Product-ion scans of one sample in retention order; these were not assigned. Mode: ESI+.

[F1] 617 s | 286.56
peaks = [(57.13,22),(86.15,71),(100.18,133),(268.53,1000),(269.53,53),(286.56,325)]

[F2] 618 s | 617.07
peaks = [(115.19,136),(117.21,1000),(173.54,75),(175.31,604),(233.41,284),(291.51,110),(349.60,65),(600.03,299),(601.04,108),(617.08,267)]

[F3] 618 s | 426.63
peaks = [(271.40,369),(317.45,427),(331.48,492),(349.51,455),(359.50,474),(377.53,1000),(377.57,458),(391.56,551),(391.60,368),(409.59,753)]

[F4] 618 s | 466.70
peaks = [(357.52,553),(371.55,475),(385.55,368),(389.58,484),(399.58,657),(417.60,986),(431.63,803),(431.67,401),(449.66,1000),(466.67,437)]

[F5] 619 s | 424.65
peaks = [(229.37,544),(315.47,411),(329.50,594),(347.49,432),(347.53,486),(375.52,441),(375.55,855),(389.58,743),(407.57,480),(407.61,1000)]

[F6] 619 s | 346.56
peaks = [(111.15,66),(201.33,55),(209.36,87),(219.36,97),(237.38,470),(238.39,56),(247.38,106),(265.41,1000),(266.41,143),(297.46,74)]

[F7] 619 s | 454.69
peaks = [(173.54,405),(345.51,378),(359.54,582),(373.53,397),(377.57,397),(387.56,743),(405.56,362),(405.59,1000),(419.62,626),(437.65,706)]

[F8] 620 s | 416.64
peaks = [(289.43,577),(307.46,502),(317.45,473),(321.45,464),(331.52,558),(335.48,741),(349.51,677),(349.55,508),(367.54,1000),(416.62,604)]

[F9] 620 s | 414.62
peaks = [(245.36,407),(287.41,471),(305.44,400),(319.47,478),(333.46,588),(337.50,457),(347.49,392),(365.52,1000),(379.55,464),(397.58,396)]

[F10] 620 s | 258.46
peaks = [(81.15,124),(83.17,117),(95.18,107),(97.20,80),(107.19,94),(121.22,74),(163.31,222),(180.35,219),(181.34,111),(226.40,1000)]

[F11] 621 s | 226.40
peaks = [(55.11,342),(81.15,361),(83.17,392),(95.18,342),(97.20,258),(107.19,245),(163.31,413),(180.35,834),(208.38,341),(226.40,1000)]

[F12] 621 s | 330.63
peaks = [(87.13,596),(88.16,204),(139.18,102),(235.40,57),(263.42,78),(270.55,263),(271.40,45),(281.45,81),(330.44,75),(330.63,1000)]

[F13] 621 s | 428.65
peaks = [(173.54,618),(187.28,469),(300.20,775),(303.46,734),(321.45,533),(331.48,501),(335.52,655),(363.54,766),(381.57,1000),(395.60,495)]

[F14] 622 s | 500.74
peaks = [(173.55,559),(391.56,554),(401.56,542),(405.59,484),(419.59,556),(433.62,802),(451.64,1000),(452.65,603),(465.67,691),(465.71,473)]

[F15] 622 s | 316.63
peaks = [(71.16,96),(85.19,49),(88.16,123),(106.19,263),(242.34,140),(257.41,46),(270.55,44),(284.39,59),(316.60,235),(316.63,1000)]

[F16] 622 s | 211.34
peaks = [(55.07,77),(67.12,79),(81.15,167),(95.18,130),(109.17,81),(123.20,82),(123.24,81),(165.29,124),(183.32,1000),(211.34,91)]

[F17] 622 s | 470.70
peaks = [(173.54,409),(343.49,386),(361.52,444),(371.52,358),(375.55,389),(403.58,570),(421.60,1000),(435.63,497),(435.67,516),(453.66,529)]

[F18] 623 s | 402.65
peaks = [(261.41,276),(275.44,136),(293.43,89),(303.46,1000),(304.46,217),(321.45,90),(321.49,141),(335.52,389),(353.51,162),(402.74,399)]

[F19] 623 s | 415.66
peaks = [(143.15,784),(199.27,862),(243.34,1000),(297.44,644),(299.46,524),(315.47,364),(367.54,402),(415.59,483),(415.62,437),(415.66,751)]

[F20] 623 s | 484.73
peaks = [(73.14,474),(145.23,949),(375.55,418),(407.57,345),(417.60,613),(435.60,540),(435.63,1000),(449.66,661),(449.70,406),(467.69,388)]

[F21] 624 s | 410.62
peaks = [(179.28,545),(197.28,404),(277.42,504),(301.44,405),(315.47,489),(333.50,700),(361.52,812),(375.55,524),(393.58,1000),(410.62,545)]

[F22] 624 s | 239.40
peaks = [(57.09,199),(81.15,164),(95.18,137),(109.21,164),(119.20,133),(161.29,141),(163.27,185),(179.32,201),(207.34,322),(239.40,1000)]

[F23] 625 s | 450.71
peaks = [(111.15,238),(201.31,219),(215.34,1000),(273.44,454),(401.56,157),(401.59,197),(415.62,173),(433.62,169),(433.65,242),(450.70,155)]

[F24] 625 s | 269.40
peaks = [(107.19,206),(139.25,130),(149.24,135),(167.27,372),(177.27,101),(181.34,133),(195.29,1000),(209.32,161),(237.35,510),(269.41,145)]

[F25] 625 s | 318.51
peaks = [(121.22,147),(187.33,261),(195.29,741),(205.36,219),(223.39,168),(237.35,640),(237.42,316),(251.41,312),(269.40,1000),(269.44,399)]

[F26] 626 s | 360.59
peaks = [(115.15,237),(173.30,331),(215.36,969),(233.38,1000),(243.38,447),(247.41,299),(261.41,539),(279.44,347),(293.47,519),(311.49,198)]

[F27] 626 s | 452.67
peaks = [(343.49,448),(357.52,462),(375.55,495),(385.55,553),(403.57,1000),(403.61,401),(417.60,643),(417.64,552),(435.63,726),(435.67,476)]

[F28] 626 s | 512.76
peaks = [(123.20,487),(135.21,483),(419.62,519),(433.62,864),(465.64,914),(465.67,1000),(466.68,625),(479.70,827),(480.71,490),(497.70,468)]

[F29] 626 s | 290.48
peaks = [(109.21,76),(111.15,276),(135.25,96),(153.28,217),(163.27,281),(181.30,436),(191.30,518),(209.32,208),(227.35,1000),(241.38,495)]

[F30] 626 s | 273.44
peaks = [(111.15,685),(111.19,154),(135.25,247),(145.24,155),(153.28,496),(163.27,617),(181.30,865),(191.30,876),(209.32,644),(227.35,1000)]

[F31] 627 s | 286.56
peaks = [(57.13,49),(58.12,163),(71.16,19),(118.20,198),(237.38,13),(255.41,16),(268.53,11),(286.56,1000)]

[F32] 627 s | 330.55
peaks = [(137.20,128),(137.23,127),(235.40,310),(245.40,215),(263.42,1000),(264.43,128),(270.55,115),(281.45,963),(282.46,118),(330.63,192)]

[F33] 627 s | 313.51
peaks = [(121.22,132),(137.23,136),(175.32,148),(217.37,233),(235.40,416),(237.36,131),(245.40,248),(263.42,1000),(281.45,332),(313.49,170)]

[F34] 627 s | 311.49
peaks = [(95.18,149),(121.18,157),(123.20,178),(201.33,406),(219.36,232),(233.38,162),(247.38,509),(251.41,152),(270.55,1000),(279.44,747)]

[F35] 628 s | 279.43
peaks = [(121.18,144),(135.18,139),(159.27,135),(201.33,366),(205.33,175),(219.27,269),(219.36,228),(247.38,1000),(279.37,724),(279.44,326)]

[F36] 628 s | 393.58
peaks = [(285.43,168),(299.46,236),(317.49,267),(327.48,234),(331.52,160),(345.51,1000),(346.52,155),(359.54,277),(363.54,156),(377.57,487)]

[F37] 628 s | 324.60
peaks = [(59.11,1000),(107.19,42),(115.23,103),(117.21,64),(173.33,180),(229.39,40),(233.35,51),(271.44,40),(307.50,48),(307.55,129)]

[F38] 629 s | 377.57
peaks = [(119.20,572),(129.18,483),(137.23,523),(151.22,698),(165.25,1000),(197.31,743),(229.37,639),(345.51,482),(377.57,589),(377.70,751)]

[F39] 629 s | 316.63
peaks = [(70.13,39),(71.16,65),(85.19,40),(88.16,98),(106.19,261),(167.24,14),(207.34,21),(316.63,1000),(316.68,7)]

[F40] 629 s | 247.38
peaks = [(67.12,227),(131.22,291),(135.18,562),(145.24,255),(159.27,410),(173.27,233),(187.30,459),(219.35,262),(247.38,1000),(247.41,365)]

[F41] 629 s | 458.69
peaks = [(331.48,360),(349.51,433),(359.50,372),(363.54,359),(377.53,573),(391.56,398),(391.60,385),(409.59,1000),(423.62,458),(458.68,345)]

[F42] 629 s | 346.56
peaks = [(205.33,214),(219.36,86),(237.38,380),(247.38,938),(248.38,136),(265.41,158),(279.44,1000),(280.44,172),(297.46,84),(311.49,109)]

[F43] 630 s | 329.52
peaks = [(87.13,249),(205.33,258),(237.38,411),(247.38,1000),(263.43,270),(265.41,136),(270.55,271),(279.44,689),(281.45,245),(329.56,321)]

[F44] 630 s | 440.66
peaks = [(285.43,294),(313.45,399),(331.48,421),(345.51,499),(359.51,389),(363.54,381),(373.53,483),(391.56,1000),(405.59,579),(423.62,808)]

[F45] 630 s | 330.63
peaks = [(87.13,571),(88.16,71),(102.19,54),(235.40,44),(244.51,43),(263.42,109),(270.55,566),(271.55,52),(281.45,89),(330.63,1000)]

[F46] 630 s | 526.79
peaks = [(73.14,516),(87.13,66),(117.21,52),(145.23,1000),(146.23,46),(203.33,57),(461.67,39),(479.67,38),(479.70,52),(511.85,77)]

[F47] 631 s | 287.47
peaks = [(81.15,345),(95.18,173),(125.18,202),(135.25,258),(149.28,131),(159.27,472),(177.30,1000),(205.33,150),(209.36,574),(239.40,123)]

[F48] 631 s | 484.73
peaks = [(145.23,643),(173.55,466),(357.52,455),(375.55,502),(389.58,516),(417.60,741),(435.63,1000),(449.66,682),(449.70,458),(467.69,665)]

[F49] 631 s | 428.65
peaks = [(181.30,1000),(301.44,157),(333.50,140),(347.49,148),(361.52,162),(361.56,182),(379.55,386),(379.59,176),(411.61,155),(428.76,232)]

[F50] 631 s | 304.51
peaks = [(81.15,208),(95.18,106),(125.18,146),(135.25,172),(159.27,372),(177.30,919),(205.33,150),(209.36,1000),(223.35,111),(255.41,263)]

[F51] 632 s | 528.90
peaks = [(73.14,558),(87.13,61),(145.23,1000),(146.23,98),(173.54,72),(461.67,53),(479.70,78),(493.73,49),(511.86,57),(528.90,78)]

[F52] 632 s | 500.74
peaks = [(373.53,381),(419.59,544),(433.62,646),(433.65,515),(451.64,1000),(452.65,482),(459.65,383),(465.67,521),(483.71,392),(500.73,480)]

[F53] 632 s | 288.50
peaks = [(57.09,65),(81.15,41),(95.18,31),(121.22,67),(135.25,55),(175.32,93),(211.38,413),(239.40,1000),(240.41,51),(288.58,122)]

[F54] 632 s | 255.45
peaks = [(69.14,312),(95.18,364),(107.19,366),(109.21,543),(121.22,361),(177.30,371),(177.34,296),(191.37,622),(219.39,466),(237.42,1000)]

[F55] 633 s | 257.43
peaks = [(119.20,109),(123.20,93),(133.23,81),(161.29,467),(179.32,188),(189.31,146),(207.34,1000),(225.37,188),(239.40,74),(243.40,211)]

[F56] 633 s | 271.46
peaks = [(57.09,164),(81.15,131),(95.18,120),(121.22,158),(133.23,103),(135.25,136),(175.32,180),(211.38,690),(239.40,1000),(271.45,104)]

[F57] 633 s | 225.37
peaks = [(81.15,159),(95.18,170),(97.16,174),(105.17,141),(119.20,156),(123.20,263),(161.29,380),(207.34,1000),(225.37,142),(225.42,212)]

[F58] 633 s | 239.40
peaks = [(57.09,330),(81.15,402),(95.18,294),(105.17,334),(119.20,299),(121.22,288),(161.29,923),(207.34,888),(211.38,638),(239.40,1000)]

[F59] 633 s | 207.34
peaks = [(81.15,269),(85.04,295),(91.14,174),(105.17,283),(119.20,438),(123.20,247),(133.23,233),(161.29,1000),(189.31,240),(207.34,632)]

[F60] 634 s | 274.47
peaks = [(119.20,68),(161.29,358),(179.32,229),(189.31,113),(207.34,1000),(225.37,276),(239.40,114),(243.40,384),(257.43,154),(274.55,175)]

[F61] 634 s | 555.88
peaks = [(173.54,222),(173.55,163),(269.38,169),(343.49,368),(475.67,162),(489.70,190),(507.73,245),(555.77,165),(555.81,379),(555.88,1000)]

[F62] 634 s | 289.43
peaks = [(119.20,188),(151.23,145),(165.25,134),(212.38,347),(229.35,151),(239.40,147),(240.41,1000),(289.43,206),(289.47,330),(289.58,288)]

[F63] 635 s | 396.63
peaks = [(209.36,185),(273.46,165),(291.48,174),(301.48,255),(305.44,384),(319.51,157),(347.53,1000),(348.53,183),(365.56,156),(379.59,669)]

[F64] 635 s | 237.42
peaks = [(95.18,517),(107.19,412),(109.21,452),(121.22,526),(137.23,735),(161.29,410),(177.30,619),(179.32,501),(219.39,478),(237.42,1000)]

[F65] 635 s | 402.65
peaks = [(167.24,382),(205.33,208),(261.41,217),(303.46,1000),(321.49,201),(335.52,840),(336.52,185),(353.51,224),(367.58,172),(402.59,183)]

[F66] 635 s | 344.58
peaks = [(95.14,101),(95.18,142),(109.21,121),(231.40,121),(235.40,324),(249.43,262),(277.45,1000),(278.46,171),(295.48,235),(309.51,183)]

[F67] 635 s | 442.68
peaks = [(173.54,223),(199.29,354),(270.55,586),(315.47,272),(333.50,247),(375.55,445),(393.58,649),(407.61,265),(425.64,283),(442.79,1000)]

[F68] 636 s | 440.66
peaks = [(313.45,262),(331.48,340),(345.51,332),(349.51,323),(359.50,319),(363.54,447),(373.53,316),(391.56,1000),(405.59,453),(423.62,614)]

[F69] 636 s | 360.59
peaks = [(163.24,223),(215.36,260),(233.38,336),(261.41,699),(265.44,328),(275.44,243),(279.44,609),(293.47,1000),(294.47,182),(325.52,182)]

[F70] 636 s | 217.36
peaks = [(55.11,666),(81.15,125),(83.17,285),(97.20,916),(107.19,294),(125.22,1000),(135.21,191),(153.24,154),(203.33,513),(217.34,246)]

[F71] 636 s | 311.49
peaks = [(153.21,109),(179.32,118),(207.34,124),(209.32,1000),(237.35,781),(251.41,429),(255.38,216),(261.41,150),(279.44,129),(311.49,146)]

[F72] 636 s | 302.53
peaks = [(88.16,232),(95.18,228),(109.21,250),(111.19,331),(189.35,1000),(207.38,182),(253.43,130),(256.52,285),(302.57,885),(302.60,131)]

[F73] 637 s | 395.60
peaks = [(121.18,617),(289.43,380),(303.46,359),(305.44,431),(347.53,1000),(361.56,373),(363.54,439),(379.55,461),(379.59,821),(395.60,565)]

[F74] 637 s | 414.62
peaks = [(270.55,519),(287.41,302),(305.44,371),(333.46,531),(337.50,296),(347.49,352),(347.53,323),(365.52,639),(365.56,299),(414.77,1000)]

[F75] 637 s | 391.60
peaks = [(149.17,1000),(151.22,753),(183.28,286),(215.34,416),(331.48,317),(343.49,417),(373.57,303),(375.55,474),(391.56,657),(391.60,546)]

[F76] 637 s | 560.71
peaks = [(96.18,396),(97.16,258),(173.54,587),(472.57,610),(542.69,898),(543.69,256),(543.80,264),(560.71,1000),(560.81,353),(560.85,305)]

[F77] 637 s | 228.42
peaks = [(55.11,398),(67.12,387),(69.14,219),(81.15,478),(83.17,314),(95.18,1000),(109.21,494),(175.32,460),(193.35,232),(228.49,255)]

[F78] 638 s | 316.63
peaks = [(70.13,34),(71.16,47),(85.19,26),(88.16,101),(106.19,225),(316.63,1000),(316.67,5),(316.68,6)]

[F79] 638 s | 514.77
peaks = [(104.21,574),(184.26,1000),(405.59,358),(433.61,346),(447.64,718),(447.68,390),(465.67,855),(479.71,360),(514.72,324),(514.80,471)]

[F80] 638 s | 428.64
peaks = [(173.54,10),(273.32,36),(288.36,37),(289.37,39),(316.41,70),(372.52,236),(373.53,44),(428.64,1000),(428.70,5),(428.71,7)]

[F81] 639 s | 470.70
peaks = [(121.22,419),(123.20,422),(173.54,703),(270.55,872),(391.56,625),(405.59,826),(423.59,435),(423.62,1000),(437.65,744),(455.69,450)]

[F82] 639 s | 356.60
peaks = [(90.14,1000),(95.18,323),(107.19,158),(123.20,157),(125.22,233),(189.30,245),(242.38,591),(249.43,290),(282.49,316),(338.57,193)]

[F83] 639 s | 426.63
peaks = [(349.51,131),(355.47,121),(359.54,120),(370.51,185),(377.53,235),(377.57,153),(409.59,139),(409.63,120),(411.59,231),(426.63,1000)]

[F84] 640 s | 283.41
peaks = [(121.18,57),(121.22,46),(149.24,104),(181.34,58),(195.37,51),(223.39,50),(251.41,76),(265.39,674),(269.44,112),(283.41,1000)]

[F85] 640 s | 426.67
peaks = [(317.45,260),(349.51,225),(359.54,240),(377.53,332),(377.57,360),(391.60,298),(409.59,242),(409.63,213),(411.59,204),(426.62,1000)]

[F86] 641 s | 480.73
peaks = [(371.55,412),(385.58,545),(403.61,464),(413.60,555),(431.60,402),(431.63,1000),(445.66,713),(445.70,500),(463.65,474),(463.69,784)]

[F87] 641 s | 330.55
peaks = [(81.15,88),(99.08,194),(121.22,118),(235.40,240),(245.40,182),(263.43,646),(281.45,1000),(282.46,132),(313.51,144),(330.63,160)]

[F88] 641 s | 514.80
peaks = [(86.18,124),(104.21,627),(184.26,1000),(185.26,64),(207.34,62),(433.62,58),(447.64,61),(465.67,74),(496.77,91),(514.80,417)]

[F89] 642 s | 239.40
peaks = [(57.09,517),(95.14,278),(95.18,238),(119.20,236),(161.29,260),(179.32,436),(207.34,510),(211.38,462),(221.37,384),(239.40,1000)]

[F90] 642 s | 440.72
peaks = [(73.14,633),(145.23,1000),(313.45,102),(331.48,88),(391.56,162),(391.60,89),(405.59,100),(405.63,98),(423.62,116),(440.72,158)]

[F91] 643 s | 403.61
peaks = [(95.18,166),(99.14,237),(133.23,152),(325.50,165),(327.48,153),(343.49,161),(371.55,278),(385.58,169),(403.57,743),(403.61,1000)]

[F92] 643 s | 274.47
peaks = [(147.26,77),(161.29,329),(179.32,439),(189.31,194),(207.34,1000),(225.37,85),(239.40,592),(243.40,93),(257.43,148),(274.55,199)]

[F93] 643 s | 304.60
peaks = [(91.14,419),(136.25,329),(177.30,51),(212.45,112),(223.35,68),(241.38,54),(245.40,50),(255.41,61),(304.58,64),(304.60,1000)]

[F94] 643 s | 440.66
peaks = [(73.14,623),(145.23,1000),(331.48,160),(345.51,126),(359.51,156),(363.54,128),(391.56,331),(405.59,162),(405.63,133),(423.62,227)]

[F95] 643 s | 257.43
peaks = [(81.15,101),(95.18,120),(105.17,97),(119.20,155),(147.26,134),(161.29,453),(179.32,609),(189.31,256),(207.34,1000),(239.40,296)]

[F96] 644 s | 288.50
peaks = [(57.09,104),(95.18,42),(121.22,59),(139.25,63),(175.32,74),(211.38,392),(221.37,96),(239.40,1000),(240.41,52),(288.58,216)]

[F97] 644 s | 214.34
peaks = [(57.13,294),(71.16,187),(102.10,1000),(214.34,520)]

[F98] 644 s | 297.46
peaks = [(111.15,777),(115.19,582),(129.18,564),(145.24,448),(159.27,458),(187.30,1000),(215.32,791),(219.36,826),(233.35,464),(247.38,680)]

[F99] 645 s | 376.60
peaks = [(97.16,139),(115.19,296),(125.18,165),(139.21,174),(157.24,1000),(167.24,153),(173.54,131),(243.40,159),(299.46,149),(359.54,134)]

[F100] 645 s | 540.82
peaks = [(431.63,197),(459.66,234),(473.69,352),(491.68,258),(491.72,424),(492.72,235),(505.71,231),(505.75,315),(523.78,225),(540.97,1000)]

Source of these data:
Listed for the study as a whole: Synechococcus, environmental samples
Acquired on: Orbitrap ID-X
Study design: Interlaboratory comparison of LC-MS analysis of marine dissolved organic matter and algal extracts. Samples include algal extracts (A), a mixture (M), and dilutions/mixtures thereof, with blanks and QC mixes measured in triplicate in positive mode.
Method: Orbitrap ID-X, positive mode, MS2
Material: marine dissolved organic matter
Extract: PPL solid-phase extraction
Data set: DOM Interlab-LCMS 2021 - lab13
